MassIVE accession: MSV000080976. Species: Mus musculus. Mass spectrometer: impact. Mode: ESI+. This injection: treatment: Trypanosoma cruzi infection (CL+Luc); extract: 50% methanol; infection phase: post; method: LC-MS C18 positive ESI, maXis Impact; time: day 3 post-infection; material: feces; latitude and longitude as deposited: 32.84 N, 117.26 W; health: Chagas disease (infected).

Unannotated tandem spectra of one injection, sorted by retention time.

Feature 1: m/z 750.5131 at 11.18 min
750.5124;100 737.5024;4 695.4557;3 679.4622;4 621.4188;4 533.3480;4 505.3345;5 504.3261;4 475.3091;4 467.3100;4 447.2962;5 446.2903;5 438.2870;4 417.2651;5 409.2704;4 389.2526;4 175.1373;5 117.0975;5

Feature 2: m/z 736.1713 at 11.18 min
736.1719;100 679.4619;6 563.3760;6 540.3568;5 511.3379;7 505.3346;6 496.3309;5 482.3157;6 467.3107;7 453.2959;6 447.2952;7 438.2909;7 424.2744;6 409.2690;6 395.2559;5 389.2538;5 175.1384;5 117.0970;7

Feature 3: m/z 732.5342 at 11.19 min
709.4714;64 679.4630;86 621.4188;66 540.3591;80 511.3367;72 505.3370;73 496.3300;69 482.3160;90 467.3110;64 453.2947;100 447.2937;69 438.2902;69 424.2730;88 419.2641;67 409.2686;70 389.2536;80 175.1375;74 117.0970;91

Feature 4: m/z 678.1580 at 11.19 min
675.4498;36 675.2024;66 674.9510;91 674.7023;100 674.4520;21 621.4208;28 563.3792;27 525.3506;21 505.3355;31 496.3343;30 467.3111;33 447.2967;49 438.2907;37 409.2718;42 389.2530;32 380.2475;27 175.1387;24 117.0977;24

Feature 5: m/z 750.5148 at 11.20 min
750.5139;100 737.5063;5 679.4588;5 621.4193;4 563.3779;5 533.3529;4 505.3353;5 504.3311;5 475.3094;4 467.3089;4 447.2935;5 446.2889;4 438.2890;4 417.2677;5 409.2689;4 389.2527;4 175.1387;5 117.0970;6

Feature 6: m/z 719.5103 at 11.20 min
717.1600;29 716.8271;62 716.4913;100 716.1564;63 701.8149;24 701.4805;33 679.4647;24 665.4448;22 621.4201;20 563.3790;21 505.3378;18 467.3094;19 460.3077;19 447.2952;32 438.2910;26 409.2675;20 402.2634;21 117.0979;28

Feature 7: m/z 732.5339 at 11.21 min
709.4716;77 679.4624;86 651.4321;62 621.4179;81 563.3781;71 535.3457;62 511.3382;85 505.3361;77 482.3182;86 467.3129;85 453.2978;100 447.2959;84 438.2933;79 424.2760;97 409.2689;87 389.2556;64 175.1390;80 117.0977;86

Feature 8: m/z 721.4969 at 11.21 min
721.4977;100 702.1439;7 701.8161;10 701.4839;12 679.4617;8 621.4219;7 518.3441;9 505.3352;7 489.3231;10 467.3114;7 460.3048;8 447.2933;10 438.2896;7 431.2819;7 409.2701;8 380.2487;7 175.1379;9 117.0979;8

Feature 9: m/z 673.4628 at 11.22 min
671.2003;43 670.9498;48 670.7108;58 670.4556;100 670.2053;100 669.9509;68 621.4216;40 563.3787;43 505.3356;54 504.3310;30 447.2948;47 438.2915;29 389.2436;36 233.1786;36 175.1389;50 117.0975;59 108.0924;34 87.0502;32

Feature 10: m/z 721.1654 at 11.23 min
721.1651;100 665.4447;5 621.4196;4 518.3452;4 505.3379;6 489.3232;5 467.3148;6 460.3055;5 447.2956;5 438.2913;5 433.2787;5 431.2850;5 409.2731;5 402.2647;5 389.2548;5 373.2443;5 175.1386;5 117.0975;7

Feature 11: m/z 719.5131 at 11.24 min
716.8247;63 716.4904;100 716.1579;65 679.4609;63 563.3802;56 505.3386;60 496.3343;52 489.3228;51 467.3181;58 460.3049;60 447.2953;92 438.2931;56 431.2856;60 409.2714;57 402.2654;52 389.2548;62 375.2414;50 117.0978;71

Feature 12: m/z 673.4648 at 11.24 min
671.1995;23 670.9536;77 670.7083;42 670.4609;100 670.2079;70 669.9478;45 621.4230;30 505.3372;35 497.3222;22 447.2943;46 389.2525;21 175.1383;47 157.1281;29 133.0930;21 117.0978;45 108.0922;26 99.0883;20 87.0514;21

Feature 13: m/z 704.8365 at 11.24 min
703.2285;17 702.9797;11 702.8176;11 702.4855;29 702.1512;69 701.8166;100 701.4821;62 687.4739;8 687.1436;19 686.8073;20 621.4196;6 563.3799;6 525.3528;6 505.3348;7 447.2948;7 438.2930;8 409.2713;6 117.0971;6

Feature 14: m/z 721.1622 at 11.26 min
721.1628;100 665.4441;5 563.3815;4 547.3654;4 518.3430;4 505.3391;4 496.3305;4 489.3232;5 467.3123;4 460.3042;7 447.2945;5 438.2930;5 433.2796;5 431.2827;6 409.2701;7 402.2599;5 389.2538;4 117.0975;5

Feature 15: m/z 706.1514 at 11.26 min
706.1506;100 703.7298;8 703.4779;11 703.2316;12 702.4843;10 687.4730;15 687.1379;25 686.8036;25 679.4603;9 621.4199;8 525.3527;8 505.3372;8 467.3105;13 447.2938;10 438.2910;10 389.2538;8 380.2475;9 117.0969;8

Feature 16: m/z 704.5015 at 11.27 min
702.9768;17 702.8157;14 702.4848;36 702.1497;76 701.8157;100 701.4811;86 687.1384;19 686.8063;21 679.4587;13 621.4194;15 505.3348;14 467.3126;16 447.2953;17 438.2919;13 409.2672;12 389.2536;13 175.1385;11 117.0974;12

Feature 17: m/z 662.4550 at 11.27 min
660.4478;32 660.1925;100 659.9337;70 659.6964;48 659.4470;50 659.2037;41 583.3945;30 563.3605;31 562.3780;32 525.3524;41 496.3287;37 467.3116;32 453.3007;33 432.2688;40 389.2502;38 226.9570;30 175.1393;34 117.0977;60

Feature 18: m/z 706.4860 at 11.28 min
706.4858;100 703.4780;8 703.2253;9 687.4720;11 687.1388;17 686.8026;14 679.4613;10 621.4152;9 525.3531;7 505.3371;8 496.3331;7 467.3099;10 447.2941;10 438.2910;11 409.2708;11 389.2552;7 380.2487;8 117.0973;6

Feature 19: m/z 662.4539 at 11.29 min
660.4364;53 660.1843;96 659.9420;100 659.4568;72 659.2005;62 658.9446;58 641.9328;59 621.4228;51 584.3928;58 511.3389;52 490.3077;50 468.3023;53 453.2971;65 439.2846;60 438.2963;60 226.9550;59 175.1381;49 117.0975;70

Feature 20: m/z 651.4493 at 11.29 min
651.4420;41 649.4334;100 649.1866;88 648.9305;67 648.4341;39 569.3834;31 540.3558;32 533.3460;30 526.3482;30 519.3317;33 511.3322;28 497.3257;40 446.2919;34 439.2807;41 417.2622;28 177.1163;28 175.1375;34 117.0972;28

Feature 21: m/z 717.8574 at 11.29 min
679.4611;74 665.4436;66 621.4189;64 518.3429;67 505.3385;68 496.3322;66 489.3256;84 467.3097;73 460.3046;95 447.2943;100 438.2909;80 433.2784;66 431.2832;68 409.2704;63 402.2618;71 389.2527;82 175.1375;63 117.0976;84

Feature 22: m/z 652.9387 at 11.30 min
652.9368;100 649.6833;7 649.4370;9 591.3928;6 584.3938;6 569.3842;8 562.3708;8 526.3395;7 511.3367;6 504.3256;7 475.3059;8 468.3066;7 453.2950;9 446.2870;9 439.2861;6 424.2767;7 417.2691;6 175.1392;6

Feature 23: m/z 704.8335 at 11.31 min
703.2273;49 702.4833;39 702.1506;67 701.8150;100 701.4792;76 686.8045;33 679.4592;49 621.4168;45 563.3771;41 505.3381;45 496.3314;47 467.3114;50 447.2953;57 438.2914;47 409.2705;48 389.2532;37 117.0970;52 87.0510;35

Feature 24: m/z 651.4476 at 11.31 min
649.6834;54 649.4361;100 649.1851;70 648.9312;60 648.4338;66 621.4157;32 613.3966;34 563.3777;37 533.3535;37 497.3326;32 496.3333;32 482.3227;33 475.8086;34 468.3020;37 381.2419;35 175.1367;38 157.1278;32 133.0910;38

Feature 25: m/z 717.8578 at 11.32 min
679.4616;83 665.4431;70 621.4171;72 518.3456;70 505.3338;82 496.3313;77 491.3211;68 489.3226;89 467.3111;82 460.3032;95 447.2960;83 438.2924;82 433.2778;84 431.2824;75 409.2700;89 402.2617;75 175.1380;80 117.0972;100

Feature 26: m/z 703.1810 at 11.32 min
701.4819;100 679.4627;62 621.4189;54 563.3766;43 554.3755;34 525.3530;42 505.3367;59 496.3326;48 467.8135;39 467.3120;72 447.2946;73 438.7933;33 438.2917;69 409.2692;57 389.2532;53 380.2498;42 175.1382;47 117.0973;48

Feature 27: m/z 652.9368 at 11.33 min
652.9376;100 649.4279;9 613.3990;6 584.3900;7 577.3762;6 540.3613;7 533.3455;6 504.3289;6 475.3056;7 460.3003;6 446.2892;9 439.2754;7 419.2609;6 417.2672;8 388.2490;9 380.2434;7 374.2300;6 117.0975;10

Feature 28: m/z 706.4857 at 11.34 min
706.4860;100 679.4614;9 621.4199;7 563.3775;6 525.3522;6 505.3352;8 496.8323;4 496.3323;8 467.8112;4 467.3125;9 447.2947;9 438.7897;5 438.2898;10 409.2698;9 389.2541;8 380.2483;5 175.1381;5 117.0968;7

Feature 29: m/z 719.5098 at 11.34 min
679.4596;87 665.4457;95 621.4186;88 607.4030;77 505.3369;99 491.3197;88 489.3226;90 467.3112;98 460.3035;96 447.2932;97 438.2897;96 433.2788;88 431.2841;100 409.2696;77 389.2526;92 375.2383;73 175.1371;95 117.0974;93

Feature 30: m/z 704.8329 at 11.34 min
703.2259;52 701.8149;69 701.4788;48 679.4592;95 621.4202;77 563.3773;75 525.3521;57 505.3354;88 496.3329;65 467.3117;92 447.2961;100 438.7927;47 438.2914;91 409.2694;81 389.2527;73 380.2473;49 175.1383;51 117.0969;62
